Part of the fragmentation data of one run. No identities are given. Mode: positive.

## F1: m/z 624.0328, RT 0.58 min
DOMINANT (above 50% of base peak): m/z 622.029
MINOR (below 15%): m/z 477.988, 540.004, 558.014

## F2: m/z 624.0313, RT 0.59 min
DOMINANT (above 50% of base peak): m/z 622.029
MINOR (below 15%): m/z 477.988, 540.005, 558.015

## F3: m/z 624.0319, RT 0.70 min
DOMINANT (above 50% of base peak): m/z 622.029
MINOR (below 15%): m/z 475.991, 477.989, 540.004, 558.014

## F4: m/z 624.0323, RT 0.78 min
DOMINANT (above 50% of base peak): m/z 622.028
MINOR (below 15%): m/z 477.986, 540.004, 558.015

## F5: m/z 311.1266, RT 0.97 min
DOMINANT (above 50% of base peak): m/z 170.048, 198.041, 216.052
INTERMEDIATE (15-50%): m/z 114.089, 152.039, 156.888, 176.970, 188.059, 234.065, 299.116
MINOR (below 15%): m/z 112.044, 112.893, 117.970, 133.067, 137.049, 150.057, 158.013, 159.060, 162.991, 168.883, 171.055, 185.033, 187.006, 197.082, 199.042, 200.122, 205.002, 208.099, 215.020, 217.059, 236.253, 249.056, 264.985, 280.098, 283.174, 287.128

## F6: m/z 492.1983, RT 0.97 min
DOMINANT (above 50% of base peak): m/z 172.043, 190.053, 285.127, 303.138, 379.115
INTERMEDIATE (15-50%): m/z 136.071, 173.049, 188.058, 208.064, 265.122, 266.029, 283.132, 284.040, 284.134, 286.129, 301.145, 302.050, 397.127
MINOR (below 15%): m/z 110.035, 114.092, 152.037, 170.050, 191.057, 213.072, 220.998, 227.080, 240.054, 266.123, 283.994, 287.129, 303.186, 304.052, 304.142, 321.149, 380.116, 409.031

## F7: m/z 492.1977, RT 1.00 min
DOMINANT (above 50% of base peak): m/z 172.043, 190.054, 284.043, 285.129
INTERMEDIATE (15-50%): m/z 152.037, 208.065, 265.123, 266.030, 283.133, 301.144, 302.049, 303.138, 379.115, 380.116
MINOR (below 15%): m/z 170.048, 173.046, 174.039, 189.064, 208.098, 209.072, 231.124, 250.174, 265.984, 266.067, 284.106, 284.134, 285.040, 286.131, 302.133, 303.177, 304.141, 334.353, 379.172, 397.124, 398.135, 452.278

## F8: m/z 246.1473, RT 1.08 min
DOMINANT (above 50% of base peak): m/z 136.072, 151.075, 170.046
INTERMEDIATE (15-50%): m/z 114.092, 142.068, 152.037
MINOR (below 15%): m/z 96.082, 97.993, 127.003, 130.050, 132.101, 133.064, 135.062, 139.004, 141.989, 142.025, 142.091, 143.074, 146.058, 147.070, 152.090, 153.037, 155.036, 156.035, 160.082, 168.029, 170.076, 171.047, 172.047, 188.054, 197.141, 198.043, 199.111, 204.044, 205.988, 235.877

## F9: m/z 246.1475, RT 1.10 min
DOMINANT (above 50% of base peak): m/z 136.072
INTERMEDIATE (15-50%): m/z 142.068, 151.075, 152.036, 160.081, 170.046
MINOR (below 15%): m/z 96.080, 105.068, 109.101, 109.996, 113.982, 114.033, 114.090, 117.069, 130.055, 132.098, 133.064, 136.115, 140.068, 144.068, 146.056, 150.018, 153.037, 153.074, 168.031, 171.083, 178.938, 188.060, 188.922, 190.019, 199.085, 206.068, 208.116, 218.873, 226.933, 229.016

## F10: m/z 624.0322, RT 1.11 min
DOMINANT (above 50% of base peak): m/z 622.029
MINOR (below 15%): m/z 477.988, 540.006, 558.014

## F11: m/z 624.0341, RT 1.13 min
DOMINANT (above 50% of base peak): m/z 622.029
MINOR (below 15%): m/z 393.970, 477.988, 540.005, 558.015

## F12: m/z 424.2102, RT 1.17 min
DOMINANT (above 50% of base peak): m/z 198.043, 216.053
INTERMEDIATE (15-50%): m/z 234.064, 311.128
MINOR (below 15%): m/z 152.037, 170.048, 188.059, 199.046, 217.056, 312.130, 329.134

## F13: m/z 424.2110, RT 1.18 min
DOMINANT (above 50% of base peak): m/z 198.043, 216.054
INTERMEDIATE (15-50%): m/z 234.063, 311.126
MINOR (below 15%): m/z 170.045, 188.061, 199.042, 217.056

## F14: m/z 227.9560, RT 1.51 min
DOMINANT (above 50% of base peak): m/z 114.090
INTERMEDIATE (15-50%): m/z 117.931
MINOR (below 15%): m/z 62.029, 95.976, 96.958, 98.941, 100.930, 100.966, 103.966, 114.968, 115.096, 118.948, 122.994, 126.968, 128.936, 129.104, 130.157, 131.973, 136.900, 137.961, 141.959, 145.929, 146.032, 152.070, 153.951, 157.052, 163.936, 169.918, 170.961, 172.073, 183.104, 184.923, 188.922, 198.979, 216.866, 218.080

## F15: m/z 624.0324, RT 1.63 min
DOMINANT (above 50% of base peak): m/z 622.029
INTERMEDIATE (15-50%): m/z 540.004
MINOR (below 15%): m/z 477.988, 558.015

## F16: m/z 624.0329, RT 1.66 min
DOMINANT (above 50% of base peak): m/z 622.028
INTERMEDIATE (15-50%): m/z 540.005
MINOR (below 15%): m/z 477.988, 558.015

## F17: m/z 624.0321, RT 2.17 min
DOMINANT (above 50% of base peak): m/z 622.029
MINOR (below 15%): m/z 477.988, 540.005

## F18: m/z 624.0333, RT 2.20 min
DOMINANT (above 50% of base peak): m/z 622.029
MINOR (below 15%): m/z 393.969, 475.992, 477.988, 540.005, 558.015

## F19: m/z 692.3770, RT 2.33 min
DOMINANT (above 50% of base peak): m/z 169.096, 240.133, 342.127, 413.165
INTERMEDIATE (15-50%): m/z 102.054, 129.100, 141.102, 195.075, 213.086, 241.080, 241.134, 259.091, 311.170, 337.185, 360.140, 408.224, 426.232, 471.327, 479.259, 499.304
MINOR (below 15%): m/z 130.049, 143.078, 231.096, 283.174, 312.177, 316.112, 324.118, 332.144, 343.132, 361.142, 380.227, 414.168, 451.265, 540.005, 572.376, 583.344

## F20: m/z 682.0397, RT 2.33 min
DOMINANT (above 50% of base peak): m/z 169.096, 240.134, 342.129
INTERMEDIATE (15-50%): m/z 102.054, 129.102, 141.101, 195.075, 199.069, 213.086, 241.080, 241.135, 259.091, 275.206, 283.176, 311.171, 337.186, 343.133, 413.169, 532.821, 550.299, 551.297, 594.327
MINOR (below 15%): m/z 130.049, 185.095, 309.186, 314.133, 324.117, 382.206, 396.260, 426.238, 479.255, 480.255, 497.267, 533.827, 542.354, 622.026

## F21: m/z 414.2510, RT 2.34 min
DOMINANT (above 50% of base peak): m/z 129.101, 187.107
INTERMEDIATE (15-50%): m/z 143.115, 186.086, 212.139, 230.150
MINOR (below 15%): m/z 113.067, 131.116, 140.080, 141.066, 155.078, 158.090, 166.086, 167.082, 167.118, 168.076, 169.060, 169.131, 171.109, 186.127, 188.112, 208.093, 215.141, 225.122, 236.141, 240.130, 242.153, 254.152, 297.192, 299.168, 315.204, 327.191, 348.711, 349.213, 382.253, 383.189

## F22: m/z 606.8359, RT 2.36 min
DOMINANT (above 50% of base peak): m/z 129.100, 187.106
INTERMEDIATE (15-50%): m/z 130.102, 157.107, 165.065, 169.095, 183.116, 212.134, 225.121, 230.147, 237.137, 299.076, 329.180, 341.153, 358.180, 369.153, 386.174, 449.745, 471.254, 472.745, 500.266, 574.237, 606.840
MINOR (below 15%): m/z 126.053, 154.069, 167.041, 246.078, 258.140, 341.210, 362.152, 381.094, 433.661, 441.737, 453.653, 464.757, 570.334

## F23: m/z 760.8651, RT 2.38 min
DOMINANT (above 50% of base peak): m/z 240.127, 342.120, 413.156
INTERMEDIATE (15-50%): m/z 141.099, 169.093, 213.080, 241.075, 259.086, 337.178, 343.124, 360.130, 431.165, 444.234, 541.283, 612.315
MINOR (below 15%): m/z 102.052, 112.037, 130.046, 195.070, 241.131, 258.138, 276.150, 298.132, 311.162, 312.165, 316.104, 324.111, 332.135, 408.214, 414.157, 426.220, 445.235, 545.784, 546.286, 613.323, 683.350

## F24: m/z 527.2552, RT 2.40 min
DOMINANT (above 50% of base peak): m/z 129.099, 187.102, 230.070
INTERMEDIATE (15-50%): m/z 115.086, 127.083, 130.101, 136.075, 157.129, 167.045, 169.094, 169.130, 171.073, 171.111, 181.091, 181.126, 185.119, 186.081, 187.135, 212.061, 212.131, 213.044, 230.142, 236.131, 240.124, 244.162, 272.157, 383.184, 416.236, 444.233
MINOR (below 15%): m/z 131.117, 141.098, 147.110, 185.048, 193.087, 202.075, 299.161

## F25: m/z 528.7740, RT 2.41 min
DOMINANT (above 50% of base peak): m/z 129.097, 187.103, 230.070
INTERMEDIATE (15-50%): m/z 110.067, 157.093, 169.094, 171.108, 185.051, 186.082, 197.127, 202.074, 203.096, 212.133, 213.042, 225.123, 230.142, 231.070, 242.145, 251.100, 280.128, 297.120, 298.133, 315.198, 327.162
MINOR (below 15%): m/z 101.067, 124.034, 136.066, 141.061, 255.141, 280.095, 281.121, 299.165, 343.150, 366.209, 381.109, 398.186

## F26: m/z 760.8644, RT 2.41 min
DOMINANT (above 50% of base peak): m/z 342.121
INTERMEDIATE (15-50%): m/z 169.092, 213.080, 240.131, 241.076, 337.180, 343.129, 360.130, 413.154, 444.232, 541.289, 612.322, 613.320, 695.957
MINOR (below 15%): m/z 102.071, 130.048, 141.098, 199.068, 212.136, 214.074, 259.083, 297.116, 300.110, 311.164, 316.107, 332.137, 347.181, 408.214, 414.159, 431.165, 528.219, 545.781, 550.286, 599.257, 613.351, 739.369

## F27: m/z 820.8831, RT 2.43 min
DOMINANT (above 50% of base peak): m/z 342.120, 606.303
INTERMEDIATE (15-50%): m/z 129.096, 141.098, 169.094, 195.072, 241.073, 259.082, 270.136, 276.149, 298.129, 314.126, 326.159, 343.121, 344.120, 360.131, 399.176, 413.154, 426.194, 431.163, 456.271, 470.210, 472.264, 508.403, 525.135, 571.258, 586.691, 597.312, 607.165, 640.351, 641.346, 673.809, 739.344, 741.391, 761.350, 765.508

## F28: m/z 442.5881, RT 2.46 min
DOMINANT (above 50% of base peak): m/z 129.102, 169.097, 175.119
INTERMEDIATE (15-50%): m/z 141.102, 143.044, 143.116, 155.118, 156.112, 157.131, 158.090, 166.086, 168.077, 169.059, 183.112, 185.055, 185.129, 186.086, 195.040, 202.083, 230.077, 230.151, 238.117, 254.149, 271.173, 280.129, 298.138, 299.170, 359.239, 439.267
MINOR (below 15%): m/z 125.036, 167.042, 200.140, 213.049, 282.177, 288.198, 396.258

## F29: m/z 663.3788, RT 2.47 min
DOMINANT (above 50% of base peak): m/z 230.076
INTERMEDIATE (15-50%): m/z 129.100, 130.092, 143.047, 169.095, 175.118, 185.051, 200.135, 202.084, 230.147, 238.114, 242.148, 280.128, 298.139, 312.044, 326.140, 343.163, 343.220, 364.201, 440.270, 456.292, 457.294, 483.791, 511.207, 557.791, 622.023, 663.382
MINOR (below 15%): m/z 156.082, 189.040, 228.095, 235.115, 345.131, 374.003, 409.454, 444.516, 489.254

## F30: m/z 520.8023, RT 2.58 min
DOMINANT (above 50% of base peak): m/z 127.086, 155.080, 169.132, 197.127, 413.203
INTERMEDIATE (15-50%): m/z 147.112, 156.083, 215.138, 217.081, 248.158, 266.148, 284.160, 298.137, 316.150, 330.166, 395.192, 474.330, 498.292
MINOR (below 15%): m/z 129.105, 130.086, 181.130, 187.106, 189.083, 227.174, 230.148, 243.133, 252.136, 285.159, 323.202, 367.195, 385.204, 386.199, 414.207, 429.233, 443.251, 499.299

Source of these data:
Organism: Homo sapiens
Instrument: maXis
Method: organic extract, maXis
Material: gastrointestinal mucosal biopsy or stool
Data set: Human dataset
